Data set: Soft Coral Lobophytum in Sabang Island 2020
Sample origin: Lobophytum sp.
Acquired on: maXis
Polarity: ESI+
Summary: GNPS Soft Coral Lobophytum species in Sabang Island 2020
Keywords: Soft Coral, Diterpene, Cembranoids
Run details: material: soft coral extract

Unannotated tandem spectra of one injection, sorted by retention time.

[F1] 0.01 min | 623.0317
```
[331.9426, 12]
[393.9633, 24]
[413.9713, 15]
[415.9663, 15]
[455.9821, 20]
[475.9887, 22]
[477.9852, 36]
[540.0042, 100]
[558.0153, 32]
[623.0317, 97]
```

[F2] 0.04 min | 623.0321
```
[393.9631, 18]
[413.9707, 13]
[415.9658, 11]
[455.9829, 18]
[475.9892, 18]
[477.9861, 31]
[540.0038, 81]
[541.0062, 10]
[558.0153, 25]
[623.0321, 100]
```

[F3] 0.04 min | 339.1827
```
[84.9262, 9]
[160.0964, 7]
[187.1245, 5]
[197.1161, 7]
[234.9128, 5]
[244.9047, 9]
[262.9171, 11]
[280.9219, 7]
[337.1683, 12]
[339.1830, 100]
```

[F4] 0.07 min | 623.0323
```
[331.9446, 10]
[393.9640, 21]
[413.9704, 12]
[415.9651, 11]
[455.9824, 17]
[475.9904, 20]
[477.9854, 30]
[540.0042, 85]
[558.0161, 28]
[623.0317, 100]
```

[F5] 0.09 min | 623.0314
```
[331.9441, 8]
[393.9635, 18]
[413.9695, 12]
[415.9662, 11]
[455.9814, 16]
[475.9890, 20]
[477.9849, 32]
[540.0037, 81]
[558.0159, 27]
[623.0314, 100]
```

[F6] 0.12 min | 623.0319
```
[331.9438, 10]
[393.9619, 17]
[413.9695, 11]
[415.9650, 11]
[455.9827, 19]
[475.9899, 21]
[477.9850, 35]
[540.0039, 89]
[558.0146, 30]
[623.0316, 100]
```

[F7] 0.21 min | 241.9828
```
[126.9455, 33]
[144.9573, 34]
[154.9435, 43]
[162.9703, 88]
[172.9556, 39]
[182.9409, 58]
[186.0786, 79]
[190.9680, 82]
[200.9521, 45]
[218.9650, 100]
```

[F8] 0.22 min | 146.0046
```
[62.9093, 11]
[68.9454, 7]
[84.0120, 9]
[84.0470, 13]
[98.0643, 7]
[99.9493, 9]
[105.0390, 7]
[128.0437, 13]
[129.0479, 8]
[144.0765, 100]
```

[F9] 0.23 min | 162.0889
```
[60.9897, 1]
[84.9951, 2]
[101.0293, 2]
[102.0604, 19]
[103.0089, 5]
[103.0630, 1]
[116.0776, 4]
[130.0576, 1]
[160.0720, 2]
[162.0893, 100]
```

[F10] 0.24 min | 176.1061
```
[83.0399, 10]
[84.9953, 29]
[98.0653, 22]
[114.0622, 44]
[117.0261, 10]
[127.0358, 18]
[128.0788, 19]
[142.0620, 11]
[174.0907, 100]
[176.1066, 32]
```

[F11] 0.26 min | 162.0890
```
[58.0297, 2]
[60.9923, 2]
[100.0463, 2]
[101.0281, 4]
[102.0607, 16]
[103.0084, 3]
[116.0775, 6]
[144.0747, 2]
[160.0715, 3]
[162.0894, 100]
```

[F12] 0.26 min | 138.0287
```
[65.0021, 4]
[77.9993, 17]
[79.0071, 7]
[92.0173, 36]
[93.0249, 18]
[94.0331, 56]
[95.0368, 5]
[96.0127, 10]
[110.0302, 16]
[138.0288, 100]
```

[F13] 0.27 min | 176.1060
```
[82.0303, 13]
[83.0390, 13]
[84.9945, 26]
[98.0659, 26]
[114.0621, 46]
[117.0258, 12]
[128.0805, 24]
[142.0631, 15]
[174.0901, 100]
[176.1054, 42]
```

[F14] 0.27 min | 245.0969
```
[137.0452, 36]
[150.0542, 22]
[155.0571, 9]
[168.0658, 8]
[184.0631, 25]
[186.0786, 100]
[187.0822, 11]
[209.0730, 10]
[230.0717, 27]
[245.0974, 43]
```

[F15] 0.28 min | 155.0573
```
[95.0285, 22]
[109.0463, 100]
[110.0537, 55]
[111.0601, 8]
[137.0445, 10]
[155.0572, 41]
```

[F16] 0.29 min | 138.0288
```
[65.0026, 5]
[77.9993, 15]
[79.0091, 8]
[92.0173, 40]
[93.0254, 17]
[94.0332, 63]
[96.0122, 11]
[110.0301, 15]
[125.0180, 5]
[138.0285, 100]
```

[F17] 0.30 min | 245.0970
```
[137.0448, 48]
[138.0501, 11]
[150.0533, 22]
[151.0624, 10]
[155.0569, 14]
[184.0627, 28]
[185.0695, 12]
[186.0785, 100]
[230.0728, 33]
[245.0969, 54]
```

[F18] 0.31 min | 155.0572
```
[95.0289, 19]
[109.0461, 100]
[110.0537, 55]
[111.0587, 8]
[137.0444, 8]
[155.0574, 36]
```

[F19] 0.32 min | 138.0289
```
[77.9983, 10]
[79.0071, 5]
[92.0175, 41]
[93.0251, 12]
[94.0327, 54]
[95.0354, 4]
[96.0131, 9]
[110.0316, 16]
[136.0124, 3]
[138.0286, 100]
```

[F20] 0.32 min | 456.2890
```
[135.0519, 6]
[137.0305, 6]
[147.0555, 9]
[149.0715, 7]
[151.0499, 10]
[422.2471, 12]
[436.2542, 8]
[438.2764, 12]
[454.2745, 100]
[456.2900, 55]
```

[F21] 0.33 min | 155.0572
```
[95.0287, 23]
[109.0462, 100]
[110.0538, 55]
[111.0586, 7]
[137.0449, 10]
[155.0570, 37]
```

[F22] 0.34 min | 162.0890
```
[88.0428, 3]
[91.0226, 4]
[92.0289, 4]
[102.0602, 25]
[103.0085, 10]
[117.0360, 4]
[147.0841, 3]
[162.0890, 100]
```

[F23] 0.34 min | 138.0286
```
[65.0018, 8]
[77.9994, 12]
[79.0057, 4]
[92.0172, 36]
[93.0242, 15]
[94.0332, 50]
[96.0133, 5]
[110.0301, 12]
[136.0139, 3]
[138.0284, 100]
```

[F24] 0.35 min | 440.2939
```
[95.0170, 8]
[109.0353, 6]
[149.0716, 6]
[151.0503, 6]
[153.0659, 9]
[165.0665, 8]
[406.2463, 9]
[421.1739, 6]
[438.2785, 100]
[440.2933, 83]
```

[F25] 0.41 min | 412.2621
```
[99.0127, 17]
[121.0362, 19]
[133.0376, 17]
[135.0541, 17]
[161.0732, 18]
[164.0491, 20]
[177.0688, 21]
[410.2453, 28]
[410.2775, 23]
[412.2620, 100]
```

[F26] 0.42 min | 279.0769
```
[92.0171, 29]
[95.0285, 6]
[108.0143, 62]
[122.0430, 10]
[124.0590, 100]
[155.9871, 51]
[186.0122, 37]
[204.0241, 59]
[213.0945, 24]
[279.0763, 14]
```

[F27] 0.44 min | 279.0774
```
[92.0170, 32]
[95.0287, 7]
[108.0143, 63]
[122.0429, 11]
[124.0590, 100]
[155.9872, 47]
[186.0120, 29]
[204.0241, 50]
[213.0949, 20]
[279.0764, 11]
```

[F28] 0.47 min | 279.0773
```
[92.0170, 30]
[95.0279, 7]
[108.0143, 59]
[123.0503, 7]
[124.0590, 100]
[155.9876, 45]
[186.0122, 26]
[204.0239, 38]
[213.0943, 18]
[279.0768, 9]
```

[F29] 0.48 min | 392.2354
```
[131.0587, 57]
[143.0584, 92]
[145.0764, 71]
[147.0552, 81]
[157.0756, 58]
[173.0745, 72]
[177.0690, 56]
[249.1313, 79]
[390.1902, 100]
[392.2323, 96]
```

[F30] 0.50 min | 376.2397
```
[105.0396, 34]
[119.0571, 66]
[131.0575, 36]
[133.0389, 35]
[145.0766, 33]
[147.0551, 78]
[159.0576, 34]
[175.0534, 61]
[187.0906, 36]
[376.2394, 100]
```

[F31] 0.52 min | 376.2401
```
[105.0397, 60]
[107.0552, 48]
[119.0576, 74]
[145.0748, 45]
[147.0559, 69]
[161.0718, 44]
[173.0731, 48]
[175.0531, 79]
[359.1745, 100]
[376.2376, 77]
```

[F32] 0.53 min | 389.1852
```
[95.0159, 5]
[105.0378, 6]
[121.0720, 6]
[133.0749, 6]
[135.0541, 6]
[159.0940, 5]
[371.1723, 9]
[373.1902, 8]
[387.1675, 22]
[389.1857, 100]
```

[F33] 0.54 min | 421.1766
```
[135.0539, 19]
[374.2244, 52]
[375.2285, 19]
[387.1677, 25]
[389.1860, 23]
[391.1675, 19]
[403.1614, 20]
[419.1582, 42]
[419.1985, 61]
[421.1790, 100]
```

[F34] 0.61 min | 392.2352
```
[109.0346, 16]
[147.0554, 19]
[162.0435, 28]
[175.0531, 19]
[332.2113, 25]
[346.1914, 100]
[347.1950, 21]
[360.2068, 17]
[390.1869, 21]
[392.2317, 35]
```

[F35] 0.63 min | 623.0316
```
[331.9428, 10]
[393.9638, 19]
[413.9706, 11]
[415.9659, 11]
[455.9832, 17]
[475.9896, 18]
[477.9852, 32]
[540.0040, 84]
[558.0161, 26]
[623.0317, 100]
```

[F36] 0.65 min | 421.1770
```
[133.0748, 21]
[215.0416, 47]
[345.1930, 15]
[364.1811, 23]
[388.1843, 18]
[391.2016, 44]
[403.1639, 18]
[406.1983, 100]
[419.1902, 22]
[421.1755, 43]
```

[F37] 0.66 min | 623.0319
```
[393.9630, 20]
[413.9688, 12]
[415.9662, 11]
[455.9826, 18]
[475.9892, 20]
[477.9861, 35]
[540.0042, 90]
[541.0070, 12]
[558.0157, 30]
[623.0319, 100]
```

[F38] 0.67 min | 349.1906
```
[109.0351, 66]
[119.0566, 95]
[131.0577, 70]
[133.0738, 66]
[135.0531, 81]
[143.0601, 66]
[145.0763, 100]
[147.0545, 78]
[161.0719, 77]
[165.0694, 61]
```

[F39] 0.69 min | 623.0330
```
[331.9442, 10]
[393.9632, 18]
[413.9688, 12]
[415.9662, 10]
[455.9825, 15]
[475.9898, 19]
[477.9854, 33]
[540.0045, 80]
[558.0162, 28]
[623.0320, 100]
```

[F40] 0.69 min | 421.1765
```
[133.0745, 23]
[215.0413, 23]
[263.1116, 20]
[387.1714, 39]
[389.1859, 100]
[391.1992, 37]
[406.1995, 60]
[419.1579, 37]
[419.1978, 45]
[421.1786, 81]
```

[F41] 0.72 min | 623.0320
```
[331.9418, 12]
[393.9638, 20]
[413.9701, 12]
[415.9658, 13]
[455.9828, 18]
[475.9896, 20]
[477.9850, 36]
[540.0044, 89]
[558.0152, 30]
[623.0319, 100]
```

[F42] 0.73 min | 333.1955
```
[105.0397, 93]
[107.0554, 68]
[109.0341, 60]
[119.0568, 62]
[123.0520, 73]
[133.0735, 73]
[145.0766, 68]
[149.0712, 100]
[157.0769, 69]
[161.0729, 84]
```

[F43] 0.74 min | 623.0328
```
[393.9629, 17]
[413.9713, 12]
[415.9649, 11]
[455.9830, 16]
[475.9889, 16]
[477.9850, 31]
[540.0038, 85]
[541.0076, 9]
[558.0153, 28]
[623.0323, 100]
```

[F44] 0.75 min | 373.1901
```
[109.0341, 6]
[131.0566, 8]
[133.0739, 6]
[145.0770, 6]
[157.0778, 6]
[177.0698, 6]
[233.0597, 6]
[357.1606, 10]
[371.1707, 15]
[373.1901, 100]
```

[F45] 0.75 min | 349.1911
```
[95.0172, 73]
[105.0392, 79]
[119.0570, 86]
[131.0593, 73]
[135.0532, 92]
[145.0758, 93]
[147.0555, 74]
[157.0758, 95]
[159.0933, 78]
[161.0723, 100]
```

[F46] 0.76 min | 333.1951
```
[105.0396, 100]
[119.0574, 84]
[121.0730, 65]
[133.0740, 75]
[135.0537, 64]
[143.0612, 67]
[145.0774, 87]
[147.0549, 63]
[149.0710, 83]
[161.0719, 84]
```

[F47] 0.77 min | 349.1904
```
[105.0401, 91]
[107.0551, 69]
[119.0562, 100]
[133.0738, 65]
[135.0540, 93]
[145.0755, 90]
[147.0544, 62]
[149.0715, 77]
[157.0774, 62]
[161.0726, 72]
```

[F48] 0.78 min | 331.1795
```
[105.0399, 58]
[107.0552, 40]
[119.0565, 58]
[121.0597, 100]
[131.0591, 42]
[133.0740, 39]
[135.0526, 39]
[149.0699, 43]
[157.0780, 50]
[169.0789, 41]
```

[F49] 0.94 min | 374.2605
```
[91.0220, 7]
[105.0385, 5]
[133.0741, 5]
[135.0534, 5]
[145.0764, 6]
[157.0772, 9]
[173.0748, 6]
[356.2475, 7]
[357.1583, 7]
[374.2604, 100]
```

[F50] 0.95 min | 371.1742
```
[105.0397, 21]
[119.0585, 17]
[123.0534, 16]
[131.0588, 19]
[133.0721, 18]
[135.0534, 17]
[145.0766, 18]
[173.1089, 18]
[175.0881, 25]
[371.1745, 100]
```

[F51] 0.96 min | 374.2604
```
[105.0396, 9]
[145.0751, 10]
[147.0557, 6]
[157.0787, 8]
[163.0514, 7]
[171.0946, 6]
[173.0736, 9]
[191.0855, 6]
[356.2516, 8]
[374.2596, 100]
```

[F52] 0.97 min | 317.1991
```
[105.0396, 79]
[107.0556, 92]
[119.0564, 78]
[133.0741, 100]
[145.0753, 94]
[157.0774, 77]
[159.0930, 75]
[161.0731, 89]
[171.0940, 75]
[175.0891, 82]
```

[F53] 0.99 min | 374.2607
```
[105.0397, 17]
[119.0575, 11]
[145.0761, 10]
[157.0767, 16]
[163.0505, 10]
[166.0630, 17]
[173.0748, 13]
[177.0692, 17]
[372.1775, 16]
[374.2599, 100]
```

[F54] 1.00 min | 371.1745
```
[95.0553, 8]
[107.0549, 8]
[109.0344, 12]
[119.0584, 14]
[133.0731, 8]
[157.0795, 11]
[159.0573, 9]
[161.0713, 8]
[163.0492, 8]
[371.1728, 100]
```

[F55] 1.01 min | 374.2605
```
[119.0562, 23]
[121.0372, 14]
[157.0769, 17]
[163.0884, 15]
[173.0716, 15]
[175.0880, 14]
[177.0686, 14]
[359.1747, 21]
[372.1792, 15]
[374.2602, 100]
```

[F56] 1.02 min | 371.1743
```
[93.0374, 9]
[107.0553, 13]
[119.0574, 11]
[131.0574, 8]
[133.0742, 12]
[147.0554, 8]
[157.0771, 11]
[169.0776, 7]
[175.0885, 7]
[371.1733, 100]
```

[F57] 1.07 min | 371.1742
```
[105.0405, 4]
[119.0559, 6]
[121.0735, 6]
[131.0558, 5]
[149.0720, 5]
[175.0583, 6]
[181.0760, 5]
[315.1460, 5]
[369.1587, 7]
[371.1748, 100]
```

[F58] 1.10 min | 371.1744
```
[93.0386, 5]
[105.0388, 7]
[121.0721, 5]
[123.0514, 6]
[133.0756, 6]
[145.0761, 5]
[159.0927, 9]
[189.0690, 5]
[355.1787, 6]
[371.1740, 100]
```

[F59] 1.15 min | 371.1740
```
[91.0220, 7]
[109.0354, 8]
[119.0562, 12]
[131.0597, 8]
[143.0584, 12]
[145.0768, 8]
[247.9166, 9]
[259.1136, 14]
[369.1966, 9]
[371.1743, 100]
```

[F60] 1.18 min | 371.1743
```
[105.0399, 10]
[119.0584, 9]
[135.0545, 10]
[147.0910, 11]
[157.0784, 8]
[259.1169, 10]
[355.1757, 8]
[369.1584, 8]
[369.1893, 9]
[371.1742, 100]
```
